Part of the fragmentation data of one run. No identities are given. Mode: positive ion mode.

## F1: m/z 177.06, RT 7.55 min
69.071 38
79.056 11
81.071 33
83.087 32
89.040 62
91.055 11
93.071 45
95.087 74
107.087 143
109.103 24
117.035 420
118.038 25
121.103 224
134.037 28
135.046 28
135.118 39
145.030 999
146.033 64
149.061 218
149.133 13
150.064 14
162.032 17
163.041 51
177.056 299

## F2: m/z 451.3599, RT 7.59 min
81.071 394
93.071 186
95.086 416
105.071 122
107.086 298
109.102 159
119.086 209
121.102 286
123.117 117
133.102 329
135.117 383
145.102 174
147.117 270
149.133 780
159.117 165
161.133 166
163.149 999
173.133 156
175.149 172
177.164 214
187.149 215
189.165 288
199.149 115
201.165 165
203.180 263
213.165 130
215.180 295
227.180 132
229.196 210
241.196 342
243.211 130
255.211 489
269.227 270
327.232 116
391.338 130
451.364 146

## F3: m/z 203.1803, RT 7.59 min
55.055 49
57.071 89
64.087 44
64.091 34
67.055 45
69.071 115
79.055 12
81.071 125
83.086 73
91.055 42
93.071 62
95.086 435
97.102 35
105.071 245
107.086 165
109.102 282
119.086 487
120.090 34
121.102 168
123.118 46
131.086 24
133.102 626
134.105 42
135.118 47
145.102 60
146.106 29
147.118 877
148.121 66
159.118 62
160.125 155
161.133 572
162.137 41
174.140 12
175.149 77
188.157 12
203.181 999

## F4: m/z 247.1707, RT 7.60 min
55.055 16
67.055 11
69.071 33
81.071 27
83.086 14
93.071 34
95.086 55
105.071 49
107.086 73
109.102 21
119.086 81
121.102 32
131.086 53
133.102 194
134.106 15
135.117 19
145.102 111
147.118 40
149.097 11
159.118 97
161.133 26
163.076 21
173.097 19
173.133 60
177.092 74
179.108 24
187.113 11
191.107 32
201.165 999
202.168 116
203.181 20
219.175 33
229.160 18
229.196 10
247.171 65

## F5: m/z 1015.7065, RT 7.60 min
83.011 151
95.087 32
149.134 12
459.326 227
460.330 36
475.357 59
519.347 999
520.352 178

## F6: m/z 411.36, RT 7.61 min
69.071 500
81.071 635
83.086 233
93.071 233
95.086 999
97.102 131
105.071 195
107.086 469
109.102 765
110.106 127
119.086 414
121.102 606
123.118 409
133.102 412
135.118 617
137.133 264
145.102 122
147.117 488
149.133 330
159.118 238
161.133 359
163.149 416
173.133 210
175.149 222
177.165 275
187.149 232
189.165 881
190.168 132
191.180 250
201.165 181
203.180 227
213.165 144
215.181 311
229.196 338
257.227 174
393.354 190

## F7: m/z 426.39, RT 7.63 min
55.056 243
57.071 218
67.056 131
69.071 999
81.071 587
83.087 417
93.071 194
95.087 907
97.103 134
105.071 139
107.087 444
109.103 709
119.087 227
121.103 478
123.118 376
133.103 256
135.118 505
137.134 426
147.118 284
149.134 344
159.119 149
161.134 263
163.150 240
173.134 136
175.150 207
186.106 439
187.109 232
187.150 149
189.166 158
191.182 260
201.166 158
203.182 153
215.182 239
244.148 198
245.152 131
269.229 219

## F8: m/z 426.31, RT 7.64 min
55.056 191
57.071 216
69.071 999
81.071 551
83.087 464
93.071 170
95.087 796
97.066 158
105.071 133
107.087 363
109.103 579
119.087 229
121.103 413
123.118 342
133.103 261
135.118 528
137.134 304
147.118 251
149.134 296
161.134 329
163.150 151
171.082 197
173.134 128
175.150 186
186.106 789
187.109 221
187.150 151
189.165 209
191.181 246
203.182 128
213.130 192
215.182 242
217.197 144
229.198 134
244.148 382
269.229 261

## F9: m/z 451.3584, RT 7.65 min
64.058 202
64.062 411
69.071 275
81.071 457
93.070 336
95.086 773
105.070 455
107.086 724
109.102 486
119.086 999
121.102 715
123.117 208
131.086 268
133.101 911
135.117 622
145.101 492
147.117 527
149.133 440
159.117 388
161.133 621
163.149 566
173.133 308
175.148 300
185.132 273
187.149 771
189.164 699
191.180 285
199.149 268
201.164 640
203.180 272
227.180 199
229.196 249
255.211 223
269.227 170
391.230 362
393.245 238

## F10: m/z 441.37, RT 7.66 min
55.055 76
57.071 138
67.055 122
69.071 241
81.071 775
82.074 196
83.087 178
93.071 105
95.087 999
96.090 336
105.071 81
107.086 172
109.102 486
110.105 186
119.086 98
121.102 193
123.118 439
124.121 197
133.102 114
135.118 149
137.133 723
138.137 383
145.102 80
147.118 112
149.133 145
173.134 78
175.150 89
189.165 77
199.149 98
200.153 78
201.166 84
203.181 127
204.184 128
213.165 117
214.168 116
394.357 103

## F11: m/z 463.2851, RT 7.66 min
69.071 9
95.087 16
131.048 62
145.029 74
177.056 199
353.177 10
355.226 872
356.230 130
463.284 999

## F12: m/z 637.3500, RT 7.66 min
81.070 41
95.086 46
109.101 38
116.972 46
121.101 39
237.041 23
245.083 39
255.053 45
257.067 41
303.088 87
304.096 60
307.083 38
309.100 56
321.098 42
335.162 48
337.176 55
478.238 24
492.253 41
507.281 24
522.227 554
523.230 124
535.231 22
536.243 139
537.250 719
538.257 565
539.263 98
553.282 999
554.286 196
555.270 140
571.293 916
572.297 209
573.308 552
574.313 108
595.334 37
613.338 108
614.341 47

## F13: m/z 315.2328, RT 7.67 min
55.055 134
57.071 171
64.022 162
67.055 58
69.071 999
71.087 63
79.055 58
81.071 160
83.086 215
90.056 97
93.071 235
95.086 200
105.070 88
107.086 232
109.102 104
119.086 85
121.102 170
131.086 94
133.102 92
135.118 69
143.086 94
145.102 109
147.117 103
149.133 157
157.102 74
159.117 46
161.133 56
171.117 41
173.096 69
185.133 100
189.091 55
191.107 43
199.149 75
213.164 41
269.227 124
315.232 983

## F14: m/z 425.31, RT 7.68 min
55.056 92
57.071 110
67.056 95
69.071 459
81.071 564
83.087 213
93.071 150
95.087 999
97.103 132
105.071 140
107.087 341
109.103 584
119.087 195
121.103 406
123.118 366
133.103 237
135.118 373
137.134 562
145.103 145
147.119 291
149.134 282
159.119 130
161.134 274
163.150 154
173.134 134
175.150 157
177.166 144
186.106 145
187.150 114
189.166 163
191.181 410
201.167 93
203.182 174
205.198 83
215.182 130
217.198 265

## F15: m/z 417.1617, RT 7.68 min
57.071 9
69.071 24
71.087 7
81.071 9
83.087 10
93.071 5
95.087 25
98.098 249
99.101 7
107.087 5
109.103 12
121.103 7
133.103 8
137.061 8
145.102 7
147.119 8
150.070 6
151.077 22
153.057 11
161.134 5
163.077 6
164.937 5
167.073 8
177.093 24
182.156 108
236.013 34
297.284 6
311.299 9
336.172 6
337.179 9
399.235 5
400.133 9
417.161 999

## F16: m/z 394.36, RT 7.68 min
57.071 131
69.071 378
81.071 447
83.087 159
93.071 177
95.087 679
98.098 999
105.071 173
107.087 296
109.103 425
119.087 181
121.103 287
123.118 247
133.103 263
135.118 185
137.134 214
145.103 176
147.119 330
149.134 124
159.119 166
161.134 160
173.134 127
175.150 146
182.156 171
187.150 160
189.166 142
191.182 101
199.150 122
201.166 129
203.182 199
213.166 121
215.182 108
241.198 122
269.229 189
311.121 548
394.360 166

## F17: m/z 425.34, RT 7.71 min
57.071 116
67.055 116
69.071 357
81.071 631
83.086 208
93.071 188
95.086 999
97.102 112
105.071 205
107.086 411
109.102 691
119.086 281
121.102 459
123.117 392
131.086 87
133.102 289
135.117 476
137.133 478
145.101 151
147.117 339
149.133 313
159.117 149
161.133 307
163.149 189
173.133 122
175.148 181
177.164 137
187.148 114
189.164 189
191.180 314
201.164 127
203.180 169
215.180 145
217.196 241
227.180 104
229.196 104

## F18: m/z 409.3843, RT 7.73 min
55.055 97
57.071 130
67.055 132
69.071 488
81.071 654
83.086 271
93.071 215
95.086 999
97.102 141
105.071 137
107.086 485
109.102 826
119.086 262
121.102 491
123.118 486
133.102 267
135.117 448
137.133 356
145.102 144
147.117 294
149.133 497
159.117 135
161.133 298
163.149 293
173.133 122
175.149 207
177.164 137
187.149 177
189.165 213
191.180 340
201.165 142
203.180 224
205.196 110
217.196 155
229.196 98
257.227 150

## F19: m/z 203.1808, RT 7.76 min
55.055 65
57.071 22
67.055 38
69.071 84
79.055 18
81.071 97
83.087 59
91.055 44
93.071 60
95.087 344
96.090 19
97.102 19
102.092 30
105.071 244
107.087 207
109.102 249
110.106 18
119.086 356
120.090 31
121.102 146
123.118 40
133.102 574
134.105 44
135.118 47
145.102 36
147.118 562
148.121 45
159.118 26
160.125 30
161.083 36
161.097 25
161.134 292
162.136 34
174.142 32
175.149 92
203.181 999

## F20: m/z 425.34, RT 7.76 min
69.071 186
81.071 743
85.066 450
93.071 393
95.086 957
105.071 223
107.086 553
109.102 692
119.086 412
121.102 999
123.118 354
133.102 680
135.118 623
137.097 179
137.133 255
145.102 330
147.118 496
149.133 488
159.117 404
161.133 483
163.149 269
173.133 309
175.149 536
177.165 220
187.149 387
189.165 293
191.180 371
193.160 227
199.149 183
201.165 444
203.181 221
205.159 188
215.181 223
217.196 144
219.175 153
295.244 465

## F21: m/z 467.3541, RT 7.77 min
69.071 69
81.071 141
83.086 60
93.071 85
95.086 242
105.071 81
107.086 164
109.102 176
119.086 161
121.102 230
123.118 136
133.102 150
135.081 999
135.117 330
136.084 60
137.133 58
145.102 58
147.118 110
149.097 224
149.133 129
159.118 105
161.133 108
163.149 71
173.133 80
175.112 95
175.149 149
177.128 184
177.165 57
187.149 147
189.165 133
191.180 297
203.144 164
217.160 90
271.243 109
407.332 178
467.355 463

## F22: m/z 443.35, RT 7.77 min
55.055 109
67.055 120
69.071 250
71.050 85
79.055 89
81.071 422
83.050 97
83.086 204
93.071 192
95.086 646
97.065 999
97.102 153
105.070 111
107.086 339
109.065 958
109.102 595
111.081 167
119.086 287
121.102 378
123.117 298
127.112 89
133.102 255
135.117 486
137.133 220
147.117 268
149.133 331
159.117 186
161.133 241
163.148 170
175.149 134
187.148 90
189.164 171
191.180 272
203.179 211
217.195 98
383.295 225

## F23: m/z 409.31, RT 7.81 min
55.055 56
57.071 162
67.055 32
69.071 999
70.074 59
81.071 122
83.087 246
93.071 36
95.087 155
97.066 28
105.071 29
107.087 64
109.102 127
119.087 40
121.102 66
123.118 66
125.133 45
133.102 55
135.118 61
137.133 62
147.118 50
149.134 47
155.087 39
159.118 27
161.134 37
163.149 35
171.118 68
175.150 27
183.118 72
185.134 27
189.165 76
191.181 29
203.181 37
223.150 32
265.161 28
366.290 31

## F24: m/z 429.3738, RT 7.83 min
55.055 68
57.071 75
69.071 185
71.086 63
81.071 134
83.050 81
83.086 144
93.070 55
95.086 203
97.065 999
97.102 76
98.069 43
107.086 90
109.065 984
109.102 157
110.068 46
119.086 73
121.102 91
123.081 88
123.117 77
133.101 82
135.117 90
137.133 47
145.101 42
147.117 72
149.133 65
159.117 52
161.133 53
163.112 46
163.148 42
165.091 42
173.133 42
175.149 41
271.206 52
311.295 170
411.363 41

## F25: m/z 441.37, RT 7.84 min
55.055 144
69.071 274
81.071 676
83.087 234
93.071 250
95.087 999
99.082 140
105.071 157
107.087 532
109.102 898
119.087 498
121.102 704
123.118 501
127.113 190
133.102 569
135.081 146
135.118 729
137.134 632
145.102 219
147.118 561
149.134 820
159.118 277
161.134 462
163.149 278
173.134 169
175.149 328
177.165 197
187.149 269
189.165 409
191.181 204
201.166 218
203.181 511
204.184 196
205.160 235
215.181 135
217.197 374

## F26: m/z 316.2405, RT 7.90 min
69.071 31
81.070 12
83.086 14
95.086 18
109.102 16
123.117 12
133.101 12
135.117 12
177.091 15
179.107 33
191.107 17
203.107 17
205.123 807
206.126 72
217.123 19
219.138 155
220.142 15
231.138 300
232.141 43
244.146 16
245.154 28
259.169 40
273.185 32
301.217 999
302.220 137
316.239 59

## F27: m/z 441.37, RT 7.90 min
55.055 167
57.071 194
67.055 186
69.071 487
81.071 679
83.086 315
93.070 232
95.086 999
96.089 130
97.102 198
105.071 188
107.086 539
109.102 903
119.086 348
121.102 633
123.117 437
133.101 331
135.117 535
137.133 406
145.101 194
147.117 329
149.133 323
159.117 239
161.133 334
163.148 261
173.133 201
175.149 270
177.165 180
187.149 182
189.164 394
191.180 214
201.164 197
203.180 338
204.183 212
215.179 188
441.376 605

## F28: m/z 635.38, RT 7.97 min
80.024 64
81.071 14
95.086 21
109.102 15
121.102 16
123.118 32
268.181 24
325.218 16
333.148 999
334.152 119
337.180 57
351.159 70
374.176 21
389.175 18
390.183 550
391.188 107
533.341 19
564.325 39
577.333 19
617.363 22
635.374 397

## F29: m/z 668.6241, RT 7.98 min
57.071 49
60.045 15
67.055 11
69.071 19
71.087 36
81.071 31
83.087 25
85.102 28
95.087 32
97.102 19
109.102 20
121.102 10
283.265 999
284.268 101
311.297 938
312.300 89
337.179 17
338.184 13
651.369 13

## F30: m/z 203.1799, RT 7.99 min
55.055 26
67.055 48
69.071 92
79.055 29
81.071 286
83.086 27
91.055 44
93.070 126
95.086 619
96.089 31
102.092 19
105.070 170
107.086 429
108.089 23
109.102 402
110.105 24
119.086 177
120.056 18
120.090 10
121.102 159
123.117 75
133.101 250
134.105 22
135.117 31
136.087 8
145.101 23
147.117 579
148.120 37
159.117 18
160.123 9
161.082 64
161.096 16
161.133 169
162.136 10
175.149 95
203.180 999

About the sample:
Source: Euphorbiaceae
Mass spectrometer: Q-Exactive Plus
Preparation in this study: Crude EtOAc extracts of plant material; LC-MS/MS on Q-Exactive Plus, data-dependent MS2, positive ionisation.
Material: plant crude extract
Method: Q-Exactive Plus, ddMS2, positive mode
Extract: ethyl acetate
Setting: New Caledonia
Study: New Caledonian Euphorbiaceae part2
Accession: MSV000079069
